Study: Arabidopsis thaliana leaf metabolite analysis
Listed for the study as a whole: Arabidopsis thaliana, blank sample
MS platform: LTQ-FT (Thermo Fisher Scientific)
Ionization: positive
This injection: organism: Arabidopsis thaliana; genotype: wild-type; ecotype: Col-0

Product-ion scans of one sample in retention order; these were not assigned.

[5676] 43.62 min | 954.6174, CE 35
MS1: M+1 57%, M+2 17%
595.4789[128]; 613.4414[1000]; 757.2816[65]

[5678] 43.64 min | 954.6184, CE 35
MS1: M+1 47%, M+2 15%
335.3813[46]; 595.5316[163]; 613.4315[1000]; 757.2792[64]

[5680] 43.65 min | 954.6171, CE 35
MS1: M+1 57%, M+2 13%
335.3079[48]; 595.5898[134]; 613.3838[1000]; 757.4062[52]

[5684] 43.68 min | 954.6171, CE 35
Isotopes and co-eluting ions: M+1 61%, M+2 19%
335.1868[54]; 595.4746[132]; 613.4414[1000]; 757.2948[60]

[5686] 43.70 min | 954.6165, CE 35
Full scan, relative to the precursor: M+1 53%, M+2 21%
335.3254[55]; 595.4241[146]; 613.3962[1000]; 757.3367[57]

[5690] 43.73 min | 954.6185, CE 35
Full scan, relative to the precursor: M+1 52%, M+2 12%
335.3053[44]; 595.4706[152]; 613.4139[1000]; 757.2965[59]

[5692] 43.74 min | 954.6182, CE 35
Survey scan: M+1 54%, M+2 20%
335.1947[45]; 595.5449[125]; 613.4558[1000]; 757.2228[49]

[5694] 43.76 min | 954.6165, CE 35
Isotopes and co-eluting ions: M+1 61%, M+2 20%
335.3253[46]; 595.5327[158]; 613.3936[1000]; 757.3969[63]

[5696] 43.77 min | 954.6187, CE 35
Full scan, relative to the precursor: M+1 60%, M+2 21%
335.3677[47]; 595.4113[160]; 613.4144[1000]; 757.3793[68]

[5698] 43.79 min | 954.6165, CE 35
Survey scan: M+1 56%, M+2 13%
335.2611[47]; 595.5588[137]; 613.4130[1000]; 757.2687[56]

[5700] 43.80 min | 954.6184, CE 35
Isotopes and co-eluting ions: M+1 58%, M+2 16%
335.2350[44]; 595.4850[158]; 613.4313[1000]; 757.4332[50]

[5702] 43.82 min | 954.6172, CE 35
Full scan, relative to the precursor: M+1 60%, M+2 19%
335.2640[59]; 595.4355[142]; 613.3964[1000]; 757.4480[40]

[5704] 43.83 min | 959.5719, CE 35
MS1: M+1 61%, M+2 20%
519.2379[90]; 681.3250[1000]; 682.3721[308]; 797.4977[60]

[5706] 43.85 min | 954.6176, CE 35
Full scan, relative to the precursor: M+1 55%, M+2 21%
595.4550[149]; 613.4277[1000]; 757.2140[60]

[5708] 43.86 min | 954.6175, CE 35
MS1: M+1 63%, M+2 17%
335.2653[42]; 595.4006[140]; 613.4552[1000]; 757.4927[48]

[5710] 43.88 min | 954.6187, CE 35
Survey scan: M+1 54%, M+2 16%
335.3321[50]; 595.4683[145]; 613.4105[1000]; 757.1957[55]

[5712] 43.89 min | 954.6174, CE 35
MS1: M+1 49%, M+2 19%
335.3255[56]; 595.3743[145]; 613.4125[1000]; 757.3013[60]

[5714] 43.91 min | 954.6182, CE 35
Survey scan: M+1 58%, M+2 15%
335.2929[52]; 595.4314[144]; 613.4172[1000]; 757.4523[52]

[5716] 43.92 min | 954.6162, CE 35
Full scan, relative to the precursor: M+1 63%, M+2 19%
595.5247[141]; 613.4619[1000]; 757.4182[66]

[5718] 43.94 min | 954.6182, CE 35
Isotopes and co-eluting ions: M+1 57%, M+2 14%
335.3434[43]; 595.4445[148]; 613.4413[1000]; 757.4421[53]

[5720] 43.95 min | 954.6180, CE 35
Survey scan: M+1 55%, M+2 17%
335.2945[49]; 595.4624[138]; 613.3970[1000]; 757.4815[54]

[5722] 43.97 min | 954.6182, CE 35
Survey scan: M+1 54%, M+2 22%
335.3949[56]; 595.4203[151]; 613.4169[1000]; 757.5055[60]

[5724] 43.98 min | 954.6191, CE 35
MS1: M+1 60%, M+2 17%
335.4058[60]; 595.4640[136]; 613.4006[1000]; 757.3891[55]

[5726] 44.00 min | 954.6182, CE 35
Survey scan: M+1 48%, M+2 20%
335.3662[40]; 595.3998[161]; 613.4897[1000]; 757.2708[74]

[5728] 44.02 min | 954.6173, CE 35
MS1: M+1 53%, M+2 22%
335.3036[47]; 595.4119[143]; 613.4052[1000]; 757.4766[50]

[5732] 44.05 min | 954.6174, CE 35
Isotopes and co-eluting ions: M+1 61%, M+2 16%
335.3874[47]; 595.5880[131]; 613.4153[1000]; 757.4478[60]

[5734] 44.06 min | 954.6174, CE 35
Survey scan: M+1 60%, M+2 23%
335.2482[49]; 595.4658[147]; 613.3863[1000]; 757.3350[55]

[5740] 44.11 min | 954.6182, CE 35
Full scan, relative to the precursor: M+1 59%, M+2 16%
335.1866[45]; 595.3959[166]; 613.4188[1000]; 757.4853[52]

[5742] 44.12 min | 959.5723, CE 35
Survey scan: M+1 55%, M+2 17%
519.2839[72]; 681.3531[1000]; 682.3654[295]; 797.4983[53]

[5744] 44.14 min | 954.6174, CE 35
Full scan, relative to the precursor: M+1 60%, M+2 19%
335.3250[46]; 595.5059[139]; 613.4391[1000]; 757.3601[65]
